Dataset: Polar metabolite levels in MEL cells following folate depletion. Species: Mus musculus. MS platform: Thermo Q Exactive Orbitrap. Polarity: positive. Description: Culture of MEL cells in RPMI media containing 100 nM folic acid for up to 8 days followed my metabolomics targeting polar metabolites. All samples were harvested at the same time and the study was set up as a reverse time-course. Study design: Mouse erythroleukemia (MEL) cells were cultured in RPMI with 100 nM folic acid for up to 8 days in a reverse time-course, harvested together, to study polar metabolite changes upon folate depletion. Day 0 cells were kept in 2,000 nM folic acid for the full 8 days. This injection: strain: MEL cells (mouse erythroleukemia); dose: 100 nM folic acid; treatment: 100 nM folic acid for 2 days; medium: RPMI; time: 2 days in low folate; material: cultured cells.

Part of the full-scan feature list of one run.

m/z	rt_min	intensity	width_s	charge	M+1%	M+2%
276.573	9.95	2.0e5	9	-	-	-
346.061	9.95	1.8e5	7	-	-	-
482.198	9.95	1.8e5	11	1	11	-
538.336	9.95	1.6e5	7	-	-	-
438.377	9.95	1.6e5	7	-	-	-
345.105	9.97	5.8e5	15	1	8	-
490.176	9.97	2.7e5	28	-	-	-
227.033	9.98	6.8e5	20	-	-	-
184.046	9.98	5.2e5	7	-	-	-
90.055	9.98	4.4e5	23	-	-	-
132.065	9.98	4.2e5	30	-	-	-
285.119	9.98	4.1e5	6	-	-	-
358.122	9.98	3.0e5	11	-	-	-
252.107	9.98	2.4e5	8	-	-	-
279.686	9.98	2.3e5	11	-	-	-
313.142	9.98	1.6e5	7	-	-	-
353.120	9.98	1.5e5	7	-	-	-
538.071	9.98	1.5e5	7	-	-	-
560.078	10.02	5.0e5	14	-	-	-
264.047	10.02	4.6e5	29	-	-	-
214.986	10.02	3.9e5	18	-	-	-
247.047	10.02	2.9e5	32	-	-	-
399.250	10.02	2.8e5	174	-	-	-
319.044	10.02	2.5e5	9	-	-	-
329.145	10.02	2.4e5	27	-	-	-
194.066	10.02	2.4e5	16	-	-	-
146.165	10.02	2.3e5	11	-	-	-
548.171	10.02	1.5e5	7	-	-	-
303.067	10.02	1.4e5	9	-	-	-
291.068	10.02	1.4e5	7	-	-	-
281.062	10.02	1.4e5	14	-	-	-
332.068	10.02	1.3e5	7	-	-	-
348.139	10.02	1.3e5	7	-	-	-
436.074	10.02	1.2e5	9	-	-	-
433.331	10.02	1.2e5	265	-	-	-
274.068	10.02	1.1e5	9	-	-	-
421.336	10.02	1.1e5	7	-	-	-
371.326	10.02	1.0e5	7	-	-	-
359.156	10.02	1.0e5	5	-	-	-
536.164	10.02	1.0e5	20	-	-	-
276.166	10.02	9.8e4	7	-	-	-
462.146	10.02	9.6e4	7	-	-	-
384.114	10.02	9.0e4	9	-	-	-
305.145	10.02	8.9e4	7	-	-	-
263.002	10.04	1.4e5	16	-	-	-
524.055	10.04	1.1e5	7	-	-	-
298.039	10.06	6.0e5	24	1	4	-
309.129	10.06	3.7e5	19	1	4	-
302.063	10.06	3.5e5	18	-	-	-
450.018	10.06	3.5e5	13	1	16	-
184.054	10.06	3.3e5	14	-	-	-
391.018	10.06	3.1e5	6	1	6	-
611.101	10.06	2.9e5	11	-	-	-
300.644	10.06	2.8e5	25	-	-	-
259.113	10.06	2.7e5	6	-	-	-
348.023	10.06	2.2e5	9	-	-	-
278.086	10.06	1.7e5	7	-	-	-
364.064	10.06	1.6e5	7	-	-	-
105.110	10.06	1.6e5	14	-	-	-
374.095	10.06	1.4e5	7	-	-	-
381.078	10.06	1.3e5	7	-	-	-
399.346	10.06	1.0e5	7	-	-	-
491.177	10.06	9.8e4	7	-	-	-
337.090	10.06	8.6e4	7	-	-	-
286.112	10.06	7.7e4	11	-	-	-
476.160	10.08	1.1e5	9	-	-	-
74.024	10.10	4.4e5	11	-	-	-
340.027	10.10	4.0e5	38	-	-	-
327.008	10.10	3.6e5	550	-	-	-
219.097	10.10	3.4e5	9	-	-	-
271.103	10.10	3.2e5	15	1	5	-
511.096	10.10	3.2e5	14	-	-	-
365.105	10.10	2.8e5	14	1	7	-
199.021	10.10	2.5e5	18	-	-	-
378.150	10.10	2.4e5	14	-	-	-
441.137	10.10	2.0e5	13	-	-	-
450.005	10.10	1.9e5	16	1	41	-
297.041	10.10	1.8e5	16	-	-	-
263.095	10.10	1.8e5	14	-	-	-
253.008	10.10	1.5e5	8	-	-	-
328.125	10.10	1.1e5	7	-	-	-
364.136	10.10	1.1e5	9	-	-	-
269.211	10.10	1.0e5	7	-	-	-
430.229	10.10	9.6e4	7	-	-	-
262.139	10.10	9.0e4	7	-	-	-
519.178	10.10	9.0e4	14	-	-	-
272.113	10.10	8.6e4	7	-	-	-
252.144	10.10	8.4e4	30	-	-	-
302.084	10.10	8.3e4	7	-	-	-
544.117	10.12	2.0e5	12	-	-	-
420.331	10.12	1.1e5	177	-	-	-
284.032	10.12	7.4e4	23	-	-	-
284.052	10.14	4.0e5	15	1	3	-
226.180	10.14	2.6e5	194	-	-	-
97.028	10.14	2.6e5	9	-	-	-
409.138	10.14	2.5e5	5	-	-	-
646.152	10.14	2.4e5	11	-	-	-
491.032	10.14	2.1e5	15	1	10	-
377.026	10.14	1.7e5	13	-	-	-
486.122	10.14	1.6e5	15	-	-	-
72.081	10.14	1.6e5	14	-	-	-
383.033	10.14	1.3e5	9	-	-	-
415.042	10.14	1.1e5	172	-	-	-
256.175	10.14	1.1e5	7	-	-	-
482.404	10.14	1.1e5	7	-	-	-
335.063	10.14	1.0e5	7	-	-	-
468.016	10.14	8.9e4	18	-	-	-
290.268	10.14	8.0e4	7	-	-	-
532.384	10.14	7.9e4	36	-	-	-
361.182	10.14	7.8e4	5	-	-	-
346.037	10.14	7.6e4	7	-	-	-
394.145	10.14	7.6e4	9	-	-	-
281.013	10.14	7.0e4	7	-	-	-
406.114	10.14	6.9e4	11	-	-	-
338.899	10.14	6.9e4	7	-	-	-
472.001	10.14	6.8e4	7	-	-	-
339.090	10.15	2.3e5	7	-	-	-
286.103	10.17	5.3e5	30	1	17	-
245.060	10.17	5.0e5	11	-	-	-
249.063	10.17	4.6e5	14	-	-	-
174.039	10.17	3.3e5	64	-	-	-
110.035	10.17	3.1e5	9	-	-	-
127.061	10.17	2.7e5	14	-	-	-
813.962	10.17	2.5e5	21	-	-	-
195.123	10.17	2.5e5	254	-	-	-
766.097	10.17	2.3e5	11	-	-	-
188.176	10.17	2.3e5	41	-	-	-
322.043	10.17	2.2e5	7	-	-	-
418.043	10.17	2.1e5	10	-	-	-
291.129	10.17	2.0e5	11	-	-	-
303.129	10.17	1.6e5	18	-	-	-
234.077	10.17	1.5e5	11	-	-	-
531.136	10.17	1.4e5	14	-	-	-
443.042	10.17	1.2e5	9	-	-	-
339.097	10.17	9.3e4	9	-	-	-
276.166	10.17	8.7e4	7	-	-	-
358.979	10.17	8.1e4	99	-	-	-
523.087	10.17	7.6e4	11	-	-	-
526.430	10.17	7.2e4	11	-	-	-
417.047	10.19	2.7e5	10	-	-	-
136.062	10.21	5.8e5	50	-	-	-
310.112	10.21	5.2e5	12	-	-	-
250.092	10.21	5.2e5	8	-	-	-
202.180	10.21	5.0e5	537	-	-	-
98.984	10.21	5.0e5	23	-	-	-
523.139	10.21	4.1e5	11	1	42	-
112.050	10.21	3.6e5	18	-	-	-
130.159	10.21	3.3e5	182	-	-	-
279.159	10.21	3.2e5	206	1	22	-
192.050	10.21	3.1e5	55	-	-	-
378.070	10.21	2.9e5	11	-	-	-
84.056	10.21	2.7e5	9	-	-	-
114.091	10.21	2.5e5	43	-	-	-
292.141	10.21	2.2e5	19	-	-	-
199.180	10.21	2.0e5	544	-	-	-
273.119	10.21	1.7e5	11	-	-	-
909.400	10.21	1.6e5	9	-	-	-
249.108	10.21	1.5e5	9	-	-	-
90.091	10.21	1.5e5	25	-	-	-
331.002	10.21	1.4e5	24	-	-	-
431.072	10.21	1.4e5	9	-	-	-
260.087	10.21	1.4e5	8	-	-	-
248.031	10.21	1.4e5	9	-	-	-
256.094	10.21	1.4e5	17	-	-	-
221.003	10.21	1.3e5	23	-	-	-
264.039	10.21	1.2e5	10	-	-	-
275.134	10.21	1.0e5	11	-	-	-
332.085	10.21	1.0e5	9	-	-	-
371.326	10.21	9.4e4	7	-	-	-
460.269	10.21	8.8e4	14	-	-	-
275.052	10.21	8.8e4	7	-	-	-
266.087	10.21	8.2e4	9	-	-	-
279.093	10.21	7.4e4	7	-	-	-
482.107	10.21	7.3e4	9	-	-	-
416.176	10.21	6.9e4	5	-	-	-
356.278	10.21	6.9e4	7	-	-	-
304.033	10.21	6.8e4	5	-	-	-
428.178	10.23	4.9e5	14	1	19	-
300.084	10.23	1.8e5	9	-	-	-
422.035	10.25	8.2e5	15	1	9	-
634.126	10.25	7.5e5	11	-	-	-
374.041	10.25	6.0e5	11	-	-	-
946.149	10.25	4.9e5	11	1	21	-
755.140	10.25	4.0e5	16	1	38	-
318.045	10.25	3.1e5	15	-	-	-
337.040	10.25	2.9e5	11	-	-	-
172.116	10.25	2.6e5	249	-	-	-
572.067	10.25	2.0e5	14	-	-	-
184.087	10.25	1.9e5	9	-	-	-
184.158	10.25	1.9e5	14	-	-	-
462.111	10.25	1.8e5	10	-	-	-
255.046	10.25	1.2e5	11	-	-	-
258.037	10.25	1.2e5	11	-	-	-
172.072	10.25	1.2e5	14	-	-	-
498.124	10.25	9.3e4	11	-	-	-
297.048	10.25	8.2e4	7	-	-	-
325.043	10.27	2.6e5	19	1	7	-
456.200	10.27	9.0e4	18	-	-	-
181.083	10.29	1.6e5	14	-	-	-
791.152	10.29	1.3e5	11	-	-	-
